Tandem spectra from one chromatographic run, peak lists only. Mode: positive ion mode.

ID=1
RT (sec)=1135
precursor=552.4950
(359.9003,99), (361.8441,999), (362.8309,122)
(488.8945,85), (490.2029,75), (490.7351,160)
(491.0136,79), (491.5196,270), (492.0537,194)
(492.3998,178), (493.0447,174), (493.3324,151)
(493.7499,80), (494.1157,185), (494.4960,88)
(497.2282,110), (522.5239,76), (522.8495,147)
(523.1558,117), (523.5939,204), (524.4100,120)
(532.4675,93)

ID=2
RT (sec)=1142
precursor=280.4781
(112.1413,16), (125.0803,22), (142.0084,16)
(147.9868,17), (150.0000,22), (150.9436,17)
(152.9849,130), (153.9865,34), (179.9632,999)
(181.0170,49), (181.9958,118), (202.9757,16)
(219.0714,20), (230.0118,44), (230.9945,24)
(231.9590,15), (245.1834,36), (248.0170,47)
(248.9271,37), (252.1023,27), (263.0909,28)
(278.1790,22)

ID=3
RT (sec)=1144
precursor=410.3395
(135.0374,279), (149.1067,126), (162.0295,288)
(189.9928,781), (191.1341,455), (215.1295,151)
(217.0646,583), (231.1347,269), (257.1053,157)
(283.1174,999), (284.0794,331), (288.9365,125)
(299.1767,131), (318.6840,180), (325.1504,142)
(339.1431,169), (353.4075,166), (384.7857,210)
(389.7111,144), (391.1947,191), (393.2262,412)
(396.3031,126)

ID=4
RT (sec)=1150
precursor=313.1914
(103.0321,367), (107.1369,159), (109.0789,738)
(112.0217,213), (116.9885,217), (122.0844,267)
(122.9877,638), (129.0302,192), (135.0428,434)
(136.9826,167), (139.0346,402), (165.0427,174)
(219.1001,952), (221.1410,238), (237.1044,999)
(239.2064,245), (253.0371,413), (255.1519,338)
(257.1433,382), (258.1411,238), (271.2407,153)
(294.1407,224)

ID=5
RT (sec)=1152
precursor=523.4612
(281.8030,299), (284.1784,346), (299.2528,999)
(300.1499,347), (343.8658,999), (366.0852,348)
(371.1779,289), (431.9593,377), (434.2093,282)
(445.1779,286), (450.7253,313), (470.0533,329)
(472.9906,323), (477.7724,435), (483.1467,342)
(501.5705,319), (502.2458,294), (504.9487,383)
(505.3647,920), (505.8871,286), (511.4595,410)
(513.5871,396)

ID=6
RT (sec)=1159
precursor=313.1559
(103.0552,193), (109.0879,679), (121.0246,328)
(121.9285,198), (123.0934,781), (125.0360,281)
(135.0919,455), (137.1022,238), (139.0679,205)
(146.9854,177), (171.0137,221), (201.0739,308)
(219.1311,979), (223.1117,248), (237.1851,999)
(239.0852,248), (257.1787,963), (258.1556,224)
(266.1773,223), (293.8007,253), (294.1109,206)
(295.0295,200)

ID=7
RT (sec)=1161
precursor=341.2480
(109.0580,424), (111.0417,151), (123.0675,270)
(125.0259,176), (137.0213,165), (139.0031,165)
(175.0871,245), (214.2093,140), (246.8845,174)
(249.1897,159), (257.2406,204), (265.0845,234)
(267.2725,143), (284.0220,153), (285.1556,999)
(286.2750,162), (295.1778,160), (304.1515,323)
(309.0147,204), (327.1569,143), (333.3671,204)
(339.2408,190)

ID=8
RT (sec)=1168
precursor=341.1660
(109.0776,709), (137.0959,546), (139.9612,512)
(177.0869,530), (208.9592,402), (215.1329,531)
(242.9047,653), (244.0531,800), (257.1472,471)
(265.1159,362), (268.2280,574), (269.1476,884)
(285.2832,999), (292.3657,487), (298.1995,650)
(301.1180,465), (310.8657,555), (312.8794,644)
(322.2947,565), (323.1722,617), (324.0851,599)
(339.2718,541)

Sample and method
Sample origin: Fungi
Acquired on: amaZon X
Preparation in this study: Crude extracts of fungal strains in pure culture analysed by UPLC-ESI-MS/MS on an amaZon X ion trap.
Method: UPLC-ESI-MS/MS, amaZon X
Setting: root endosphere isolate
Material: crude extract of pure fungal culture
Study: Metabolomics-based chemotaxonomy of root endophytic fungi - UPLC-ESI-MS/MS dataset
Tags: Endophytes, Fungi
Repository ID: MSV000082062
